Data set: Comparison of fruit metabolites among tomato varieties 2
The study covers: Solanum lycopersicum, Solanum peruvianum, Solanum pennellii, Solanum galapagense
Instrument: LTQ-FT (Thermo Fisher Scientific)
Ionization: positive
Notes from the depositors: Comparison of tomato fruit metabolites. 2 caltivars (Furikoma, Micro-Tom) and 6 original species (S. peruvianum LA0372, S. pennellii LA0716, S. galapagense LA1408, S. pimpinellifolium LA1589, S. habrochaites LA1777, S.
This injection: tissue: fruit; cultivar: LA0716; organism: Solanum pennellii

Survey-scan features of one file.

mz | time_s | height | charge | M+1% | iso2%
198.185 | 720 | 1.2e4 | - | - | -
241.154 | 720 | 1.2e4 | - | - | -
235.180 | 722 | 1.8e5 | - | - | -
379.038 | 722 | 4.1e4 | - | - | -
182.081 | 722 | 3.3e4 | - | - | -
185.165 | 722 | 2.6e4 | - | - | -
232.081 | 722 | 1.3e4 | - | - | -
376.041 | 724 | 1.8e4 | - | - | -
263.149 | 728 | 4.2e4 | - | - | -
187.649 | 729 | 1.1e5 | - | - | -
176.092 | 729 | 4.7e4 | - | - | -
818.410 | 729 | 2.3e4 | - | - | -
810.373 | 729 | 1.3e4 | - | - | -
443.187 | 731 | 4.9e4 | - | - | -
173.128 | 732 | 1.2e5 | - | - | -
376.030 | 732 | 1.1e4 | - | - | -
179.118 | 735 | 8.7e4 | - | - | -
380.300 | 735 | 2.6e4 | - | - | -
810.876 | 736 | 1.3e4 | - | - | -
253.128 | 740 | 3.7e4 | - | - | -
249.206 | 740 | 3.1e4 | - | - | -
469.353 | 740 | 1.8e4 | - | - | -
142.097 | 740 | 1.8e4 | - | - | -
381.035 | 741 | 1.5e4 | - | - | -
309.998 | 741 | 1.1e4 | - | - | -
185.165 | 743 | 1.9e4 | - | - | -
294.264 | 745 | 2.3e4 | - | - | -
266.232 | 745 | 2.2e4 | - | - | -
376.042 | 745 | 1.6e4 | - | - | -
235.180 | 746 | 1.8e5 | - | - | -
718.241 | 746 | 2.2e4 | - | - | -
143.118 | 748 | 1.1e4 | - | - | -
369.322 | 749 | 9.0e4 | - | - | -
318.215 | 751 | 5.7e4 | - | - | -
195.088 | 752 | 1.4e4 | - | - | -
378.039 | 754 | 1.9e4 | - | - | -
253.128 | 755 | 1.0e5 | - | - | -
190.071 | 755 | 4.2e4 | - | - | -
286.092 | 757 | 7.5e4 | - | - | -
475.156 | 757 | 2.8e4 | - | - | -
384.132 | 757 | 2.0e4 | - | - | -
590.230 | 757 | 1.7e4 | - | - | -
249.206 | 758 | 3.4e4 | - | - | -
267.107 | 760 | 6.7e4 | - | - | -
324.207 | 760 | 1.2e4 | - | - | -
267.107 | 762 | 8.1e4 | - | - | -
284.134 | 762 | 4.2e4 | - | - | -
376.042 | 762 | 1.6e4 | - | - | -
610.211 | 762 | 1.3e4 | - | - | -
609.270 | 763 | 5.9e4 | - | - | -
325.113 | 763 | 3.2e4 | - | - | -
452.176 | 763 | 2.2e4 | - | - | -
1118.722 | 763 | 1.5e4 | - | - | -
374.108 | 766 | 1.6e4 | - | - | -
185.165 | 767 | 1.6e5 | 2 | 17 | -
380.032 | 767 | 8.4e4 | - | - | -
234.097 | 771 | 3.9e4 | - | - | -
1139.650 | 771 | 1.2e4 | - | - | -
186.173 | 772 | 2.9e4 | - | - | -
538.127 | 774 | 1.0e5 | - | - | -
198.185 | 774 | 1.5e4 | - | - | -
377.042 | 776 | 4.0e4 | - | - | -
376.042 | 776 | 2.4e4 | - | - | -
277.092 | 778 | 1.0e5 | - | - | -
379.160 | 778 | 2.7e4 | - | - | -
266.232 | 778 | 2.6e4 | - | - | -
294.118 | 778 | 1.2e4 | - | - | -
379.038 | 779 | 4.2e4 | 1 | 14 | -
285.083 | 779 | 4.1e4 | - | - | -
1119.723 | 779 | 1.1e4 | - | - | -
611.286 | 781 | 2.3e4 | - | - | -
324.207 | 781 | 1.2e4 | - | - | -
811.416 | 783 | 9.4e4 | - | - | -
529.181 | 783 | 7.3e4 | 1 | 28 | -
377.041 | 783 | 4.7e4 | - | - | -
286.092 | 783 | 2.8e4 | - | - | -
810.900 | 783 | 2.8e4 | - | - | -
294.264 | 787 | 2.4e4 | - | - | -
810.432 | 787 | 1.3e4 | - | - | -
342.141 | 789 | 4.5e4 | - | - | -
142.097 | 789 | 2.6e4 | - | - | -
818.913 | 789 | 1.3e4 | - | - | -
610.283 | 791 | 1.3e5 | - | - | -
605.234 | 791 | 6.2e4 | 1 | 26 | -
195.088 | 791 | 1.3e4 | - | - | -
352.160 | 792 | 1.7e5 | 1 | 13 | -
249.206 | 792 | 3.3e4 | - | - | -
187.180 | 792 | 3.2e4 | - | - | -
378.038 | 792 | 2.4e4 | - | - | -
217.107 | 792 | 1.9e4 | - | - | -
207.159 | 792 | 1.3e4 | - | - | -
369.187 | 792 | 1.2e4 | - | - | -
529.181 | 794 | 5.9e4 | 1 | 33 | -
198.185 | 794 | 1.5e4 | - | - | -
541.281 | 794 | 1.3e4 | - | - | -
298.114 | 796 | 3.7e4 | - | - | -
187.180 | 798 | 1.5e5 | 2 | 22 | -
177.102 | 798 | 4.1e4 | - | - | -
369.139 | 798 | 1.8e4 | - | - | -
469.353 | 799 | 2.1e4 | - | - | -
331.102 | 799 | 1.9e4 | - | - | -
382.029 | 799 | 1.1e4 | - | - | -
286.092 | 801 | 6.3e4 | - | - | -
218.129 | 801 | 3.3e4 | - | - | -
457.218 | 801 | 1.2e4 | - | - | -
286.092 | 803 | 8.6e4 | - | - | -
209.128 | 806 | 1.7e4 | - | - | -
177.102 | 810 | 7.4e4 | - | - | -
195.088 | 810 | 1.4e4 | - | - | -
413.192 | 810 | 1.2e4 | - | - | -
209.128 | 812 | 4.8e4 | - | - | -
177.102 | 813 | 1.5e5 | 1 | 13 | -
218.129 | 813 | 1.4e5 | 1 | 10 | -
383.144 | 813 | 9.4e4 | 1 | 18 | -
298.114 | 813 | 3.3e4 | - | - | -
374.108 | 815 | 9.2e4 | 1 | 15 | -
355.102 | 815 | 5.0e4 | - | - | -
549.207 | 815 | 2.2e4 | - | - | -
913.435 | 815 | 1.3e4 | - | - | -
308.000 | 815 | 1.1e4 | - | - | -
631.198 | 817 | 6.5e4 | 1 | 22 | -
253.155 | 817 | 2.8e4 | - | - | -
380.148 | 817 | 2.3e4 | - | - | -
207.050 | 817 | 1.9e4 | - | - | -
224.076 | 817 | 1.4e4 | - | - | -
252.217 | 817 | 1.2e4 | - | - | -
380.033 | 819 | 8.2e4 | 1 | 20 | -
376.042 | 819 | 2.0e4 | - | - | -
245.006 | 819 | 1.3e4 | - | - | -
195.088 | 819 | 1.2e4 | - | - | -
380.032 | 822 | 1.0e5 | 1 | 16 | -
380.148 | 822 | 5.7e4 | - | - | -
190.107 | 822 | 3.7e4 | - | - | -
369.139 | 822 | 2.1e4 | - | - | -
376.029 | 822 | 1.3e4 | - | - | -
609.298 | 822 | 1.1e4 | - | - | -
379.038 | 824 | 4.7e4 | 1 | 11 | 35
390.139 | 824 | 2.5e4 | - | - | -
251.139 | 825 | 1.8e5 | 1 | 13 | -
355.102 | 825 | 1.3e5 | 1 | 14 | -
609.290 | 825 | 2.7e4 | - | - | -
810.876 | 825 | 1.3e4 | - | - | -
309.998 | 825 | 1.2e4 | - | - | -
446.249 | 827 | 3.0e4 | - | - | -
239.212 | 827 | 1.1e4 | - | - | -
190.107 | 829 | 7.7e4 | - | - | -
142.097 | 829 | 3.0e4 | - | - | -
440.239 | 830 | 4.1e4 | - | - | -
623.244 | 834 | 2.0e4 | - | - | -
377.041 | 835 | 4.9e4 | - | - | -
540.946 | 835 | 2.9e4 | - | - | -
266.232 | 835 | 2.3e4 | - | - | -
207.159 | 837 | 1.1e4 | - | - | -
195.088 | 839 | 1.5e4 | - | - | -
391.284 | 840 | 1.1e4 | - | - | -
324.207 | 842 | 1.2e4 | - | - | -
446.249 | 844 | 1.8e5 | 1 | 20 | -
294.264 | 844 | 2.6e4 | - | - | -
143.118 | 846 | 1.4e4 | - | - | -
446.255 | 846 | 1.2e4 | - | - | -
810.933 | 846 | 1.1e4 | - | - | -
373.113 | 848 | 5.9e4 | 1 | 10 | -
236.184 | 848 | 3.7e4 | - | - | -
207.112 | 850 | 2.8e4 | - | - | -
422.159 | 850 | 2.5e4 | - | - | -
413.165 | 850 | 1.7e4 | - | - | -
382.171 | 852 | 1.1e5 | - | - | -
190.071 | 852 | 2.2e4 | - | - | -
207.113 | 855 | 1.3e5 | 1 | 11 | -
395.155 | 855 | 9.5e4 | - | - | -
166.086 | 855 | 8.5e4 | - | - | -
578.244 | 855 | 4.6e4 | - | - | -
422.159 | 855 | 3.7e4 | - | - | -
605.234 | 855 | 2.4e4 | - | - | -
430.192 | 857 | 2.5e4 | - | - | -
376.042 | 857 | 2.4e4 | - | - | -
249.207 | 859 | 2.7e4 | - | - | -
166.087 | 859 | 2.4e4 | - | - | -
195.088 | 861 | 1.4e4 | - | - | -
177.149 | 863 | 2.9e4 | - | - | -
469.354 | 863 | 1.6e4 | - | - | -
240.181 | 863 | 1.5e4 | - | - | -
357.213 | 864 | 3.7e4 | - | - | -
446.249 | 864 | 3.2e4 | - | - | -
312.264 | 864 | 2.2e4 | - | - | -
369.139 | 864 | 1.8e4 | - | - | -
381.035 | 864 | 1.7e4 | - | - | -
312.130 | 866 | 1.3e5 | - | - | -
240.123 | 868 | 3.3e4 | - | - | -
413.165 | 868 | 2.4e4 | - | - | -
234.134 | 868 | 2.2e4 | - | - | -
199.096 | 868 | 2.1e4 | - | - | -
312.126 | 868 | 1.1e4 | - | - | -
266.664 | 869 | 8.3e4 | - | - | -
430.192 | 869 | 2.8e4 | - | - | -
810.372 | 869 | 1.2e4 | - | - | -
382.029 | 869 | 1.1e4 | - | - | -
541.281 | 871 | 1.7e4 | - | - | -
198.185 | 871 | 1.7e4 | - | - | -
374.212 | 872 | 4.4e4 | - | - | -
251.112 | 872 | 2.4e4 | - | - | -
1139.649 | 872 | 1.6e4 | - | - | -
233.102 | 872 | 1.4e4 | - | - | -
159.120 | 874 | 5.2e4 | - | - | -
142.097 | 874 | 3.9e4 | - | - | -
472.241 | 875 | 1.3e5 | 2 | 39 | -
391.215 | 875 | 1.1e5 | 2 | 53 | -
413.228 | 875 | 4.8e4 | - | - | -
276.207 | 875 | 4.4e4 | - | - | -
179.634 | 875 | 3.4e4 | - | - | -
567.293 | 875 | 2.5e4 | - | - | -
530.185 | 875 | 2.4e4 | - | - | -
207.159 | 875 | 1.5e4 | - | - | -
224.186 | 875 | 1.4e4 | - | - | -
416.239 | 876 | 4.0e4 | - | - | -
242.085 | 878 | 2.0e4 | - | - | -
252.217 | 878 | 1.2e4 | - | - | -
529.181 | 879 | 1.1e5 | - | - | -
376.042 | 879 | 2.4e4 | - | - | -
220.118 | 881 | 9.7e4 | - | - | -
142.097 | 882 | 4.5e4 | - | - | -
324.207 | 882 | 1.1e4 | - | - | -
462.106 | 885 | 4.1e4 | - | - | -
810.397 | 885 | 3.2e4 | - | - | -
378.039 | 885 | 2.2e4 | - | - | -
165.167 | 887 | 3.3e4 | - | - | -
251.139 | 889 | 1.7e5 | - | - | -
354.215 | 889 | 1.2e5 | 2 | 34 | -
248.149 | 889 | 2.9e4 | - | - | -
250.154 | 889 | 2.7e4 | - | - | -
611.287 | 889 | 2.2e4 | - | - | -
263.830 | 889 | 2.0e4 | - | - | -
381.035 | 889 | 1.5e4 | - | - | -
416.239 | 890 | 7.1e4 | - | - | -
476.122 | 890 | 1.7e4 | - | - | -
248.186 | 891 | 1.5e4 | - | - | -
469.353 | 893 | 1.9e4 | - | - | -
707.181 | 893 | 1.5e4 | - | - | -
382.029 | 893 | 1.1e4 | - | - | -
380.032 | 895 | 1.0e5 | - | - | -
176.128 | 895 | 4.0e4 | - | - | -
177.149 | 895 | 2.6e4 | - | - | -
517.155 | 900 | 1.4e5 | 1 | 21 | -
325.149 | 900 | 3.9e4 | - | - | -
308.001 | 900 | 1.1e4 | - | - | -
342.176 | 902 | 1.3e5 | - | - | -
649.291 | 902 | 1.2e5 | - | - | -
631.198 | 902 | 4.5e4 | - | - | -
363.105 | 902 | 2.8e4 | - | - | -
517.148 | 902 | 2.3e4 | - | - | -
1118.722 | 902 | 1.7e4 | 1 | 82 | -
309.998 | 902 | 1.4e4 | - | - | -
517.164 | 902 | 1.1e4 | - | - | -
377.041 | 904 | 6.0e4 | - | - | -
142.097 | 904 | 4.5e4 | - | - | -
251.113 | 904 | 3.4e4 | - | - | -
293.123 | 904 | 1.4e4 | - | - | -
346.132 | 906 | 1.3e4 | - | - | -
229.155 | 906 | 1.2e4 | - | - | -
266.232 | 908 | 2.4e4 | - | - | -
198.185 | 912 | 1.4e4 | - | - | -
810.375 | 912 | 1.2e4 | - | - | -
295.139 | 914 | 2.2e4 | - | - | -
176.128 | 916 | 2.9e4 | - | - | -
219.123 | 918 | 2.7e4 | - | - | -
810.878 | 918 | 1.1e4 | - | - | -
394.164 | 919 | 8.9e4 | - | - | -
609.270 | 919 | 6.7e4 | - | - | -
379.038 | 919 | 4.5e4 | - | - | -
490.255 | 919 | 2.7e4 | - | - | -
810.900 | 921 | 3.0e4 | - | - | -
469.353 | 921 | 2.0e4 | - | - | -
176.128 | 923 | 6.6e4 | - | - | -
381.035 | 923 | 1.7e4 | - | - | -
195.088 | 923 | 1.5e4 | - | - | -
360.111 | 925 | 1.5e4 | - | - | -
253.128 | 925 | 1.3e4 | - | - | -
709.197 | 927 | 9.9e4 | 1 | 26 | -
354.215 | 927 | 3.9e4 | 2 | 30 | -
254.186 | 927 | 2.3e4 | - | - | -
143.118 | 929 | 1.1e4 | - | - | -
353.144 | 930 | 4.5e4 | - | - | -
236.184 | 930 | 4.1e4 | - | - | -
469.353 | 930 | 1.9e4 | - | - | -
256.175 | 930 | 1.8e4 | - | - | -
422.202 | 932 | 6.7e4 | - | - | -
809.343 | 932 | 3.5e4 | 1 | 44 | -
346.132 | 932 | 3.4e4 | - | - | -
225.112 | 932 | 2.2e4 | - | - | -
387.165 | 932 | 1.5e4 | - | - | -
176.160 | 934 | 1.6e5 | - | - | -
249.206 | 934 | 3.7e4 | - | - | -
207.102 | 934 | 2.2e4 | - | - | -
392.149 | 934 | 1.8e4 | - | - | -
443.131 | 934 | 1.3e4 | - | - | -
236.184 | 937 | 3.4e4 | - | - | -
391.284 | 939 | 1.1e4 | - | - | -
531.171 | 941 | 6.2e4 | - | - | -
266.232 | 941 | 2.5e4 | - | - | -
198.185 | 941 | 1.6e4 | - | - | -
195.088 | 941 | 1.3e4 | - | - | -
268.139 | 941 | 1.1e4 | - | - | -
163.123 | 943 | 2.5e4 | - | - | -
233.102 | 943 | 2.3e4 | - | - | -
811.400 | 943 | 1.2e4 | - | - | -
810.433 | 945 | 1.2e4 | - | - | -
660.158 | 946 | 5.7e4 | 1 | 29 | -
298.097 | 946 | 5.1e4 | - | - | -
287.116 | 946 | 2.9e4 | - | - | -
251.113 | 948 | 3.6e4 | - | - | -
378.040 | 948 | 3.0e4 | - | - | -
540.946 | 948 | 2.8e4 | 3 | 49 | -
610.273 | 948 | 2.5e4 | - | - | -
413.142 | 950 | 5.4e4 | - | - | -
503.146 | 950 | 1.6e4 | - | - | -
448.194 | 951 | 1.4e5 | 1 | 19 | -
254.186 | 951 | 7.7e4 | - | - | -
707.181 | 951 | 3.8e4 | 1 | 31 | 35
448.188 | 951 | 2.2e4 | - | - | -
142.098 | 953 | 4.7e4 | - | - | -
810.935 | 953 | 1.3e4 | - | - | -
709.197 | 955 | 1.3e5 | 1 | 29 | -
314.280 | 955 | 3.2e4 | - | - | -
726.224 | 955 | 1.7e4 | - | - | -
380.032 | 956 | 1.0e5 | 1 | 15 | -
461.711 | 956 | 8.2e4 | 2 | 36 | -
420.143 | 956 | 1.6e4 | - | - | -
249.206 | 958 | 3.1e4 | - | - | -
266.233 | 958 | 2.8e4 | - | - | -
389.108 | 958 | 2.3e4 | - | - | -
469.354 | 958 | 2.0e4 | - | - | -
540.612 | 960 | 3.7e4 | - | - | -
294.264 | 960 | 2.2e4 | - | - | -
540.604 | 960 | 1.1e4 | - | - | -
490.255 | 962 | 1.7e5 | 1 | 24 | -
490.248 | 962 | 2.4e4 | - | - | -
504.234 | 964 | 1.6e5 | - | - | -
492.226 | 964 | 9.9e4 | 1 | 21 | -
810.900 | 964 | 3.2e4 | - | - | -
504.227 | 964 | 2.7e4 | - | - | -
492.219 | 964 | 1.4e4 | - | - | -
488.239 | 964 | 1.1e4 | - | - | -
490.262 | 964 | 1.1e4 | - | - | -
404.198 | 965 | 3.6e4 | - | - | -
405.176 | 965 | 2.3e4 | - | - | -
636.301 | 967 | 7.3e4 | - | - | -
294.264 | 967 | 2.3e4 | - | - | -
343.102 | 970 | 8.1e4 | 1 | 30 | -
517.148 | 970 | 6.2e4 | 1 | 27 | -
249.160 | 972 | 1.3e5 | - | - | -
142.098 | 972 | 4.6e4 | - | - | -
397.124 | 972 | 2.1e4 | - | - | -
343.102 | 974 | 1.8e5 | 1 | 14 | -
384.129 | 974 | 1.7e5 | 1 | 15 | -
660.171 | 974 | 3.5e4 | - | - | -
405.176 | 974 | 3.4e4 | - | - | -
384.125 | 974 | 2.7e4 | - | - | -
981.966 | 974 | 2.4e4 | - | - | -
222.076 | 974 | 1.7e4 | - | - | -
685.198 | 974 | 1.4e4 | - | - | -
342.176 | 978 | 7.6e4 | - | - | -
266.233 | 978 | 2.7e4 | - | - | -
265.155 | 978 | 2.3e4 | - | - | -
252.217 | 978 | 1.4e4 | - | - | -
669.261 | 980 | 1.3e5 | - | - | -
380.032 | 980 | 1.0e5 | - | - | -
380.028 | 980 | 1.9e4 | - | - | -
534.183 | 980 | 1.8e4 | - | - | -
355.103 | 982 | 8.7e4 | - | - | -
982.474 | 982 | 3.0e4 | 1 | 75 | -
224.186 | 982 | 1.5e4 | - | - | -
143.118 | 982 | 1.1e4 | - | - | -
362.145 | 984 | 1.5e5 | - | - | -
294.264 | 984 | 2.4e4 | - | - | -
383.074 | 984 | 1.9e4 | - | - | -
507.172 | 985 | 1.7e5 | 1 | 21 | -
706.257 | 985 | 1.2e5 | - | - | -
1033.345 | 985 | 9.0e4 | - | - | -
549.200 | 985 | 6.0e4 | - | - | -
953.395 | 985 | 5.2e4 | 1 | 57 | -
401.115 | 985 | 3.0e4 | - | - | -
177.167 | 985 | 2.6e4 | - | - | -
507.164 | 985 | 2.2e4 | - | - | -
362.142 | 985 | 2.2e4 | - | - | -
205.096 | 985 | 1.2e4 | - | - | -
789.320 | 987 | 1.6e5 | - | - | -
205.097 | 987 | 8.4e4 | - | - | -
142.098 | 987 | 4.5e4 | - | - | -
378.039 | 987 | 3.2e4 | - | - | -
982.977 | 987 | 2.6e4 | 2 | 88 | -
444.150 | 989 | 6.5e4 | - | - | -
427.197 | 989 | 5.9e4 | - | - | -
265.144 | 989 | 4.0e4 | - | - | -
213.196 | 989 | 2.9e4 | - | - | -
327.105 | 989 | 1.3e4 | - | - | -
327.108 | 991 | 1.0e5 | - | - | -
195.088 | 991 | 1.3e4 | - | - | -
409.170 | 993 | 9.9e4 | - | - | -
444.208 | 993 | 1.2e4 | - | - | -
377.042 | 995 | 5.0e4 | - | - | -
